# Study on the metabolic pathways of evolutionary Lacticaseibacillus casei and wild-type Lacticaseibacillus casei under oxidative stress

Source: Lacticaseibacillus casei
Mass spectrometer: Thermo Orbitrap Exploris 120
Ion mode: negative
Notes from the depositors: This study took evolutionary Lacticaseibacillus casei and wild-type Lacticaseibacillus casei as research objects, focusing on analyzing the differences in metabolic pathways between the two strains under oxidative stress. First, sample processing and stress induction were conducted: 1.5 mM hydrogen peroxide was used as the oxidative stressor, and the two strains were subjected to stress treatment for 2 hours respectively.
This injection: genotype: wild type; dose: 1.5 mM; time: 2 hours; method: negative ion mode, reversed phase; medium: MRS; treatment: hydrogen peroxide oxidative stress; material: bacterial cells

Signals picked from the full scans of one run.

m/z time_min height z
101.0244 3.75 1.4e6 -
314.1722 3.75 1.2e6 1
362.9499 3.75 6.5e5 -
364.9468 3.75 5.9e5 -
350.1491 3.75 4.4e5 -
238.0852 3.75 4.1e5 -
340.1876 3.75 3.2e6 -
376.1644 3.75 2.5e6 1
690.3359 3.75 1.5e6 1
243.1714 3.75 8.6e5 1
508.2775 3.75 4.5e5 1
112.9856 3.76 1.2e6 -
469.2306 3.76 6.0e5 -
470.2420 3.76 5.5e5 1
733.3887 3.76 5.5e5 1
332.1142 3.76 4.4e5 -
609.2896 3.76 4.2e5 1
811.4550 3.76 2.7e6 -
801.4264 3.76 9.3e5 1
620.3095 3.77 3.0e6 1
885.4473 3.77 1.0e6 1
183.0664 3.77 8.2e5 -
404.1830 3.77 5.6e5 -
356.9020 3.77 1.3e6 1
385.1405 3.77 1.3e6 1
581.2944 3.77 9.0e5 1
560.2691 3.77 9.0e5 1
301.1405 3.77 6.4e5 -
611.3046 3.77 6.1e5 -
264.0878 3.78 3.0e6 1
651.3252 3.78 1.3e6 1
129.0194 3.78 1.1e6 -
246.0773 3.78 6.4e5 -
761.4217 3.78 4.3e5 1
855.4818 3.78 2.5e6 1
680.3267 3.78 7.5e5 1
845.4529 3.78 6.5e5 1
602.3311 3.78 6.0e5 1
777.4137 3.78 5.9e5 1
723.3309 3.78 4.7e5 1
546.2602 3.78 4.6e5 -
187.0071 3.79 3.2e6 1
236.0929 3.79 9.4e5 -
471.2621 3.79 8.1e5 1
929.4736 3.79 6.3e5 1
437.2406 3.79 9.0e5 1
217.1082 3.79 6.8e5 -
468.2466 3.79 6.1e5 -
329.1355 3.79 5.5e5 -
431.1938 3.79 4.3e5 1
793.4110 3.80 1.4e6 1
186.0772 3.80 9.7e5 -
328.1879 3.80 6.5e5 -
407.2036 3.80 6.1e5 1
560.2364 3.80 5.7e5 1
389.1930 3.80 5.2e5 1
498.2572 3.80 5.1e5 1
213.0881 3.80 4.9e5 -
575.2471 3.80 4.8e5 -
412.2007 3.80 4.6e5 1
616.3468 3.80 4.1e5 1
90.0277 3.80 9.4e5 -
632.2394 3.80 7.4e5 1
91.0477 3.80 4.5e5 -
208.0615 3.80 2.2e6 1
899.5075 3.80 2.0e6 1
188.0929 3.80 4.6e5 -
617.2581 3.80 4.4e5 1
983.5285 3.81 2.5e6 1
257.1144 3.81 1.0e6 -
91.0480 3.81 7.8e5 -
496.2294 3.81 4.3e5 -
257.1508 3.81 1.9e6 1
572.2729 3.81 1.0e6 1
488.2151 3.82 9.9e5 1
244.1191 3.82 6.1e5 1
560.7677 3.82 5.7e5 -
943.5336 3.82 1.3e6 1
411.2249 3.82 1.1e6 1
461.2032 3.82 4.7e5 1
366.9238 3.83 1.2e6 1
228.0878 3.83 9.7e5 1
865.4664 3.83 7.5e5 1
294.9108 3.83 4.7e5 -
894.5101 3.84 6.3e5 1
987.5598 3.84 6.4e5 1
802.3055 3.84 4.4e5 1
231.0776 3.85 2.9e6 1
909.4919 3.85 5.5e5 1
397.2093 3.85 5.0e5 -
439.2564 3.85 4.9e5 1
410.1487 3.85 4.8e5 1
678.3833 3.85 4.4e5 1
374.1721 3.85 8.8e5 1
289.1195 3.85 7.5e5 1
164.8361 3.85 7.3e5 -
396.9344 3.85 6.2e5 1
327.8944 3.85 5.5e5 -
147.0451 3.85 5.3e5 -
233.0432 3.85 5.2e5 -
